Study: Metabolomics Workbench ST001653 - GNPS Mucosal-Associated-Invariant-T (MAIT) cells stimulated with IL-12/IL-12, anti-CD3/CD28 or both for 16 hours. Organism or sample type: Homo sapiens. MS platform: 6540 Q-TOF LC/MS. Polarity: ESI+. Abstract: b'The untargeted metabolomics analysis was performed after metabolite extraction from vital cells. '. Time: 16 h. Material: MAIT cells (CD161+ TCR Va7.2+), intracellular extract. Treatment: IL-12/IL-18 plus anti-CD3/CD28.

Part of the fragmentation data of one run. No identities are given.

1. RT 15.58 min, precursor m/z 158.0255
72.986=15
77.039=100
77.075=4
77.110=2
78.041=5
79.979=3
85.955=3
88.011=8
116.976=6
118.032=8
149.026=9

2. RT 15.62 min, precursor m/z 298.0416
62.980=15
84.959=100
86.961=11
95.048=9
124.088=12
132.971=6
167.991=12
176.000=11
180.960=6
182.153=7
252.037=15
257.056=5
270.049=5
272.040=6

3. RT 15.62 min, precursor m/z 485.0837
80.948=65
82.944=74
90.974=46
99.081=100
139.030=52
269.097=42
280.899=87
353.884=35
369.005=32
392.800=46
412.232=66
420.764=50
425.271=34
456.221=45

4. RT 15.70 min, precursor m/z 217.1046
64.001=4
115.005=100
120.086=51
120.119=5
128.141=34
128.165=8
134.948=55
157.017=64
157.060=6
159.033=10
161.093=51
161.164=3
182.855=30
190.891=3

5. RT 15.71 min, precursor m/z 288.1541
82.065=57
84.958=10
90.976=82
146.932=9
176.969=6
180.052=9
206.880=31
212.151=7
228.913=26
238.043=12
258.054=29
261.077=32
270.281=100
288.155=16

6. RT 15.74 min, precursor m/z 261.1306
70.073=13
84.958=28
89.083=8
129.012=11
141.026=23
142.957=2
144.995=19
147.065=7
155.895=10
219.170=14
244.166=12
246.921=5
252.040=9
261.132=100

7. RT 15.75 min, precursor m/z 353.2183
113.939=37
123.042=53
139.035=13
181.089=25
212.198=13
226.839=37
239.089=28
268.091=18
270.133=14
285.811=13
288.153=100
293.134=47
321.204=36
323.143=26

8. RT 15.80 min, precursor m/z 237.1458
80.946=39
81.068=24
85.063=100
85.101=7
98.974=32
121.088=37
121.120=4
123.039=56
186.851=4
195.974=65
196.016=4
197.972=34
198.009=4
198.928=17

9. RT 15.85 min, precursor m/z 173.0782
85.946=11
101.941=20
132.058=12
146.084=100

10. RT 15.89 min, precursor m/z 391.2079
191.101=49
218.953=26
246.119=62
288.167=33
315.048=36
319.182=35
323.181=16
335.111=38
335.193=18
360.086=24
362.237=34
373.234=22
375.179=27
391.203=100

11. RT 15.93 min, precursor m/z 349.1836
97.063=27
107.087=24
120.994=8
145.060=7
195.100=9
208.138=9
214.921=10
219.097=17
289.174=9
315.155=23
316.862=10
317.172=18
334.279=22
349.181=100

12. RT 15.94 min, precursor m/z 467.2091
83.046=53
89.057=21
109.063=48
128.955=20
135.001=42
138.065=32
174.082=32
181.079=21
296.806=16
302.874=20
306.171=16
319.184=16
431.203=18
467.207=100

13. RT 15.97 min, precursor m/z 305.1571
64.978=5
84.958=11
91.030=3
95.084=10
104.068=13
118.085=12
150.855=10
151.073=5
190.162=5
201.960=4
204.839=5
218.939=6
287.274=8
305.159=100

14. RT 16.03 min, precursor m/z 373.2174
89.061=13
107.045=14
135.046=11
155.032=14
170.959=2
255.953=8
268.113=9
269.071=3
269.328=3
304.963=14
313.192=6
315.119=7
349.289=3
373.219=100

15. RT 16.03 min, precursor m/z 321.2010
74.031=52
80.023=30
83.082=79
98.918=67
101.055=38
120.926=22
184.886=48
186.913=46
189.041=26
221.046=43
223.100=58
240.171=21
250.175=15
321.204=100

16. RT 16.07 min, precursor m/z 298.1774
71.047=69
80.947=27
81.069=53
90.976=49
133.087=48
141.071=72
179.105=100
194.921=22
199.252=11
206.060=55
227.990=61
250.739=20
254.144=82
264.264=24

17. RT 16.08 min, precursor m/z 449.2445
89.057=56
149.054=32
186.976=46
210.112=35
234.119=44
246.125=60
246.999=57
277.139=55
317.135=41
361.205=33
364.190=59
393.213=33
405.224=31
449.248=100

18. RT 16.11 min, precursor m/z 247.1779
74.929=15
96.935=59
113.902=100
113.938=9
122.057=30
123.089=51
131.880=21
131.891=10
133.024=9
136.059=63
136.123=3
170.097=45
231.132=84
247.174=35

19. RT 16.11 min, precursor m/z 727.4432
90.977=16
158.962=4
214.785=5
273.945=7
399.930=4
404.167=14
479.851=4
482.856=11
593.749=9
615.787=4
622.278=4
683.239=7
723.390=11
727.441=100

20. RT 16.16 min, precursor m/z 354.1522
80.948=9
81.069=15
83.011=24
88.021=8
123.118=48
185.042=100
212.095=10
220.933=8
223.095=8
281.068=9
286.938=8
308.154=11
338.010=7
339.183=14

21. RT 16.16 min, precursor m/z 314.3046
62.981=19
82.944=3
88.022=34
93.072=8
141.902=7
166.055=15
174.904=2
200.885=14
212.865=10
222.144=9
228.095=3
231.823=5
296.255=6
314.302=100

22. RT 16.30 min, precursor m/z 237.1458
75.962=9
84.960=82
85.109=10
131.876=100
131.905=13
155.026=97
155.058=12
163.043=54
191.090=90
191.131=5
237.146=31

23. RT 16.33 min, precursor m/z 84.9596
78.682=9
84.959=100

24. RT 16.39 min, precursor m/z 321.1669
80.948=15
83.087=19
140.958=9
149.022=14
203.103=11
207.204=9
217.104=15
227.242=7
233.071=12
238.837=10
239.108=9
291.115=10
303.153=19
321.167=100

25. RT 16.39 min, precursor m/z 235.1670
69.033=88
69.057=12
88.019=100
124.981=7
158.956=47
159.011=7
163.074=8
214.044=8

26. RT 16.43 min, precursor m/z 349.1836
64.977=4
90.977=22
95.044=13
123.040=19
153.964=3
200.905=16
237.109=14
251.064=10
251.123=4
274.184=5
278.748=6
319.201=5
333.199=8
349.187=100

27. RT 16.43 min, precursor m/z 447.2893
84.079=7
85.064=6
90.978=26
101.058=13
194.053=9
216.860=10
330.296=6
373.231=7
378.325=6
389.106=13
395.160=13
417.225=7
419.244=9
447.292=100

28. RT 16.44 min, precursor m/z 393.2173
80.947=18
95.048=34
118.121=20
129.050=16
142.939=18
177.047=19
216.055=12
271.123=14
291.095=12
293.168=12
350.218=15
361.194=15
375.257=26
393.220=100

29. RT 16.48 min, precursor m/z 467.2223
67.016=47
89.058=29
95.010=28
143.033=23
172.130=21
206.891=36
207.103=34
211.092=25
229.082=23
245.073=20
249.108=33
271.078=100
272.081=27
418.214=35

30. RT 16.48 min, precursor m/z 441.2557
80.948=16
90.977=8
112.072=6
148.045=13
179.122=8
213.243=7
235.092=9
237.109=6
254.186=16
261.993=17
273.056=9
306.006=19
383.114=7
441.257=100

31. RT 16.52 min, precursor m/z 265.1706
69.070=22
78.983=42
79.011=5
85.996=100
86.029=7
107.959=5
142.119=78
150.909=19
206.913=20
234.150=13

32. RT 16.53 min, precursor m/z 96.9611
62.962=11
80.972=100

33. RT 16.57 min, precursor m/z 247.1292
62.980=51
73.027=100
73.066=6
80.963=50
86.058=19
90.977=46
92.989=3
133.100=23
158.057=16
158.079=4
167.130=15
188.903=51
201.885=16
229.843=3

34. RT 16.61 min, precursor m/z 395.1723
97.065=89
112.083=29
249.185=61
259.843=29
261.145=29
277.141=100
282.914=77
327.120=61
340.197=27
342.192=56
347.151=37
360.207=27
379.210=51
380.243=45

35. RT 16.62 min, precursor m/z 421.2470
90.975=35
142.122=29
165.050=24
220.933=23
221.075=20
222.144=23
237.105=20
263.121=29
288.919=23
289.175=27
361.200=24
389.234=28
393.187=30
421.248=100

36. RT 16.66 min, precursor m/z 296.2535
90.979=36
123.040=44
123.116=31
124.066=5
155.054=20
184.113=9
214.111=8
222.157=15
233.930=11
238.924=28
255.133=100
255.296=4
267.812=6
296.253=23

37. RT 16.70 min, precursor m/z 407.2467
90.974=100
126.052=19
177.088=43
243.083=24
247.128=35
273.146=43
291.157=23
304.217=33
306.237=64
327.268=24
349.204=26
349.275=23
377.229=78
391.245=30

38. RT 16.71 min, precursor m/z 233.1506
84.957=41
105.066=100
105.107=5
125.891=6
145.017=68
146.985=74
147.016=9
149.061=33
158.107=44
171.022=48
191.981=16
218.909=31

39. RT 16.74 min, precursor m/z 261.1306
84.961=3
123.078=3
128.943=16
128.977=2
128.991=1
135.110=3
136.062=4
143.921=7
186.858=6
203.098=2
217.120=10
219.172=17
219.239=1
261.131=100

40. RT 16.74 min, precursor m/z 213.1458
67.052=63
71.050=18
88.974=29
89.016=4
96.960=100
96.987=13
97.992=50
114.970=58
114.997=10
137.961=38
154.065=62
163.111=48
170.079=56
183.080=3

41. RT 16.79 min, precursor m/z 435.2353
80.946=13
98.918=16
133.098=35
183.063=34
229.869=16
241.003=18
245.133=27
251.122=19
266.060=17
319.170=27
343.240=14
375.205=13
381.179=17
435.234=100

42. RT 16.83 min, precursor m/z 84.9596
63.927=100
63.953=6
63.963=5
64.007=10

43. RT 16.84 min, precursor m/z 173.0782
87.043=84
87.074=4
98.962=53
128.053=35
141.953=7
145.075=100
145.128=6
146.082=69
146.116=7
146.142=3
147.066=8
153.022=83
153.093=3
167.913=7

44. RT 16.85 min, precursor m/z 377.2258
101.061=19
108.051=15
123.039=57
142.935=17
158.965=14
163.073=35
175.069=10
249.128=39
264.850=27
311.147=9
315.147=8
347.219=13
359.214=15
377.225=100

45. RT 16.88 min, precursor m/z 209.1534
80.947=38
81.067=19
83.950=62
107.086=37
107.108=8
109.099=26
137.096=25
143.186=13
149.094=9
151.075=78
152.082=43
166.172=9
178.098=39
193.125=100

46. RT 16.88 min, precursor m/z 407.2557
62.979=49
82.946=64
163.075=61
173.096=37
210.997=80
225.107=47
247.006=33
273.146=75
335.204=47
347.188=47
352.145=100
363.083=57
377.188=30
377.230=68

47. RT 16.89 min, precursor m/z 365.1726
69.034=67
80.022=36
90.976=33
112.988=100
146.982=35
213.167=43
234.074=36
235.069=36
235.871=45
251.121=48
265.066=81
293.186=30
308.274=53
335.181=62

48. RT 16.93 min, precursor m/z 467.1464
80.946=46
119.045=48
133.067=54
235.090=40
267.144=44
308.875=28
309.163=43
318.814=40
330.905=26
347.056=33
389.764=34
399.911=45
421.220=68
467.152=100

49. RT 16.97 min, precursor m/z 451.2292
80.022=6
80.947=13
90.063=11
90.975=6
177.088=6
254.895=4
259.166=11
274.147=5
275.161=7
363.172=6
367.165=5
368.122=40
422.370=4
451.228=100

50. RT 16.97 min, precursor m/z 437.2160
127.035=9
165.009=9
169.047=14
170.048=10
192.111=8
211.976=8
239.245=8
337.137=10
352.148=100
353.153=21
375.218=10
381.150=62
382.155=18
437.217=38

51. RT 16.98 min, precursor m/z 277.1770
64.937=4
76.897=7
80.948=100
80.999=3
84.959=11
134.096=26
202.899=10
219.134=4
226.808=2
260.233=30
277.178=44

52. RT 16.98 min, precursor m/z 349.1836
80.946=18
90.974=10
148.081=8
162.092=4
177.084=19
189.232=6
191.101=4
212.907=10
242.250=8
292.181=21
317.164=15
319.153=5
324.925=9
349.186=100

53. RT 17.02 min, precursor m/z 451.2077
73.065=46
186.910=39
199.091=39
233.067=18
247.090=36
251.120=28
353.196=20
368.119=100
378.195=21
379.206=18
386.195=34
395.158=27
421.216=22
437.225=18

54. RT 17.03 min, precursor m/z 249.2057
97.079=33
99.077=49
99.094=19
99.122=6
117.089=77
117.111=10
123.081=95
132.843=19
189.052=55
224.821=30
224.846=6
232.165=100
232.198=13
232.241=5

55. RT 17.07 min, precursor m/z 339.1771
62.980=83
111.013=55
112.970=40
151.111=61
158.856=10
165.089=96
174.062=89
225.191=34
239.836=12
253.067=28
307.188=99
308.154=100
309.129=94
339.175=56

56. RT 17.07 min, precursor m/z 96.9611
71.952=100
71.975=7

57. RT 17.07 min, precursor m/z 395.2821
149.058=21
177.086=43
180.055=14
182.993=22
201.071=25
249.145=34
262.137=11
268.158=17
281.168=22
282.884=21
290.915=21
309.247=17
335.181=15
395.287=100

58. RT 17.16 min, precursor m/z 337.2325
78.065=44
84.912=45
119.874=19
139.075=100
177.125=35
206.036=25
217.829=12
242.247=52
266.013=11
305.208=89
306.207=36
307.185=50
321.205=14
337.233=65

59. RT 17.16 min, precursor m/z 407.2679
90.975=100
93.033=37
101.058=39
145.961=46
147.076=43
161.097=41
180.069=64
197.080=33
277.841=45
285.221=35
287.118=45
289.173=35
389.221=32
389.268=28

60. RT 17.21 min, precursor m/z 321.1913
187.148=86
191.036=47
208.934=82
232.773=47
250.173=40
259.086=60
264.926=54
277.223=71
278.099=38
280.147=100
286.268=68
288.269=41
291.116=63
305.211=36
